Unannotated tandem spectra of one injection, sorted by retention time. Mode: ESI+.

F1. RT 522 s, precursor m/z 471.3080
137.135 5
197.109 5
215.188 5
227.190 5
240.161 3
261.108 5
279.238 4
305.122 3
354.109 4
395.286 4
395.372 5
425.291 4
431.335 2
431.370 3
433.327 3
436.489 4
451.419 5
468.197 3
468.364 11
469.363 8
469.397 4
471.306 100

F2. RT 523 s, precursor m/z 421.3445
93.065 23
133.078 19
158.110 19
161.102 27
173.136 19
174.136 23
175.155 26
177.114 19
180.137 20
180.983 25
199.011 25
207.167 23
217.154 100
231.171 17
231.216 18
237.052 34
245.232 23
259.205 17
269.235 19
293.117 18
325.255 18
367.159 19

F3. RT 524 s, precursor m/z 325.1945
141.957 6
223.130 7
247.069 9
307.276 5
325.194 100

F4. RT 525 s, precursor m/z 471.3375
161.082 59
173.115 16
184.147 55
185.149 47
211.206 52
213.178 48
215.099 78
217.122 42
235.079 47
237.038 49
255.207 52
297.219 45
354.324 32
382.277 31
411.361 38
425.364 34
431.397 12
453.353 24
453.381 48
455.468 24
468.361 54
469.365 100

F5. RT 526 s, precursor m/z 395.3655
109.066 26
131.090 10
135.110 12
145.102 11
147.119 22
157.096 15
159.122 21
173.130 12
187.150 13
193.162 13
193.186 14
197.115 10
233.220 10
239.168 11
241.183 16
256.213 10
267.266 10
283.234 19
377.319 16
378.341 13
393.323 31
395.363 100

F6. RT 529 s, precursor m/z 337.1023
77.040 2
96.093 2
111.067 1
125.099 2
135.113 1
149.129 2
179.174 1
181.153 1
185.150 1
226.206 2
227.202 2
237.226 2
241.195 2
269.208 1
279.264 1
297.287 1
303.302 2
321.313 4
322.323 2
335.187 2
335.316 1
337.100 100

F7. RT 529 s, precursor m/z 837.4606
115.076 43
117.088 53
139.079 38
161.094 34
175.132 45
195.105 35
259.162 34
261.073 33
262.224 33
335.153 36
447.251 42
521.365 34
579.295 51
595.204 41
635.358 53
651.209 39
725.332 53
781.377 41
782.407 52
835.464 63
835.518 100
835.591 46

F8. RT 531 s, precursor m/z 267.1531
111.072 75
176.099 100
187.134 70
249.117 43
249.141 18
265.141 84

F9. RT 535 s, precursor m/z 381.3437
97.088 14
109.104 21
125.119 14
133.087 12
143.076 15
145.091 15
147.081 18
148.120 10
149.134 15
157.093 12
159.119 25
181.110 7
207.204 9
239.153 7
250.047 11
268.089 12
297.251 16
315.302 7
323.201 8
340.289 15
340.353 100
341.351 32

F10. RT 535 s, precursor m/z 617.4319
109.064 17
161.053 12
165.162 12
174.120 11
189.166 16
201.154 10
213.110 13
231.174 15
277.180 11
309.246 17
316.181 14
323.382 17
333.104 17
333.161 41
339.245 14
548.465 11
574.416 10
578.440 12
599.472 10
615.350 26
615.400 13
617.433 100

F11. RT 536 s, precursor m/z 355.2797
183.126 8
243.215 5
266.270 14
293.283 12
297.110 10
317.163 11
353.227 9
353.362 10
355.278 100

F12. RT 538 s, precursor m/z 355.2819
125.093 74
161.048 100
193.089 62
215.179 94
310.321 79
325.270 26
353.288 60

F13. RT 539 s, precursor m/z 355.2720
111.121 35
162.132 64
189.123 91
237.198 71
240.057 98
281.143 100
295.229 47

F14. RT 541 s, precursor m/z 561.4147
95.040 68
135.081 89
163.152 60
193.161 58
215.083 49
227.189 50
273.148 42
275.128 100
277.214 62
278.250 47
279.168 49
285.302 44
317.155 49
323.232 65
451.262 44
461.299 45
526.527 43
543.410 49
543.463 44
558.366 64
559.395 52
559.437 58

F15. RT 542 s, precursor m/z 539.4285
86.085 21
97.066 22
133.097 19
227.094 26
235.171 16
239.179 13
264.254 13
285.232 23
407.320 15
491.804 22
519.364 19
521.331 9
521.426 10
523.437 10
536.430 10
539.423 100

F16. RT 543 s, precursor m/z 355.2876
213.181 100
222.058 55
255.147 76
310.285 15
353.257 92

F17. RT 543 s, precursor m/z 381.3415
93.056 85
109.099 81
145.106 54
146.104 54
159.122 84
175.149 73
177.167 72
179.174 85
181.124 72
183.215 73
185.115 82
199.159 99
224.111 100
258.087 79
261.260 55
269.186 81
285.254 84
313.300 69
361.229 60
364.706 22
364.811 25
379.342 64

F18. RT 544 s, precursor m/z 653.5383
145.108 6
153.099 6
183.132 6
211.132 7
211.163 5
223.195 5
239.169 5
262.172 5
279.166 6
318.211 6
324.293 4
336.985 7
337.103 100
338.074 5
338.107 24
411.311 6
411.361 43
412.309 6
412.367 7
650.500 5
651.495 11
651.549 6

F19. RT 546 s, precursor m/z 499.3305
163.077 44
175.112 80
180.998 61
216.094 77
216.125 42
219.135 79
295.262 57
299.241 76
377.237 29
439.054 31
451.254 43
456.381 53
462.347 49
480.407 43
483.410 100
496.355 86
496.409 60
497.349 70
497.408 42

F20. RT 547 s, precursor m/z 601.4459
117.090 7
137.118 5
205.200 5
209.151 7
229.114 7
253.245 6
261.089 5
261.116 6
301.167 7
304.096 6
315.170 8
317.123 11
317.171 100
318.175 19
365.135 11
409.392 5
462.378 5
550.461 6
583.469 5
598.482 5
599.439 15
601.438 51

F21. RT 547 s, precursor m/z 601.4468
125.081 9
171.100 8
227.200 10
253.158 8
279.230 10
285.137 9
292.204 11
312.290 9
317.095 12
317.130 18
317.172 100
318.127 8
318.174 29
325.271 10
345.214 12
365.148 15
411.338 14
412.363 8
413.355 14
413.389 10
598.461 11
599.429 10

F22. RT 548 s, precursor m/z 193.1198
99.045 29
101.057 15
133.074 18
133.102 14
134.089 9
175.108 27
193.123 100

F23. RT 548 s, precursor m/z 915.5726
231.029 18
277.029 16
303.002 19
321.020 17
349.017 44
365.143 19
367.018 22
394.976 21
395.024 100
396.027 31
413.040 32
414.038 21
469.077 18
525.165 23
601.403 16
711.345 25
711.370 23
712.364 19
841.472 33
842.501 42
843.463 22
912.681 23

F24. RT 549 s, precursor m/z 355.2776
143.106 100
157.099 79
187.142 80
205.034 82
212.203 67

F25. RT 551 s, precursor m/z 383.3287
95.092 4
123.117 6
147.087 7
150.135 4
150.888 7
163.144 4
171.104 5
171.117 4
175.118 7
187.115 4
189.169 7
213.056 4
223.054 4
239.127 4
247.242 4
248.254 6
257.186 6
265.102 4
338.305 5
339.162 4
365.298 4
383.328 100

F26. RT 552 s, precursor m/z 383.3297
96.089 9
97.057 6
105.032 5
123.104 6
133.105 5
147.113 6
149.111 8
157.072 5
162.112 6
175.109 6
177.123 4
178.160 4
189.132 12
192.183 4
209.106 6
221.239 5
247.244 13
257.186 7
271.203 4
366.317 6
381.382 4
383.333 100

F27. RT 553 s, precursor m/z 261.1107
153.127 100
183.131 66

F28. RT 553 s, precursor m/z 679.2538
125.077 7
135.078 8
157.124 8
165.070 9
173.105 7
209.096 8
227.142 8
239.128 10
263.204 7
265.112 7
275.132 7
281.241 9
335.180 7
337.101 67
338.099 11
365.129 100
366.124 24
411.349 14
552.341 7
603.438 9
643.475 9
677.443 7

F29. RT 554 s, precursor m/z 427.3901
97.101 49
105.074 58
108.087 45
109.103 51
121.105 79
149.107 50
151.156 45
161.131 54
162.138 100
200.015 52
205.186 46
207.175 53
207.201 50
219.174 49
219.213 95
221.184 50
231.214 83
233.185 68
241.177 57
297.251 48
409.382 73
410.381 84

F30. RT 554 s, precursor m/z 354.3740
263.087 7
354.371 100

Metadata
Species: Homo sapiens
Mass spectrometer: maXis
Study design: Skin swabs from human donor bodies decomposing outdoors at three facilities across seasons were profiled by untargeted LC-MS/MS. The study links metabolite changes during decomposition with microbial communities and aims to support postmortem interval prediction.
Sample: extract: 80% methanol; treatment: decomposition of donor body outdoors; method: reverse phase C18, positive ESI, maXis II; material: skin swab; clinical group: deceased
Title: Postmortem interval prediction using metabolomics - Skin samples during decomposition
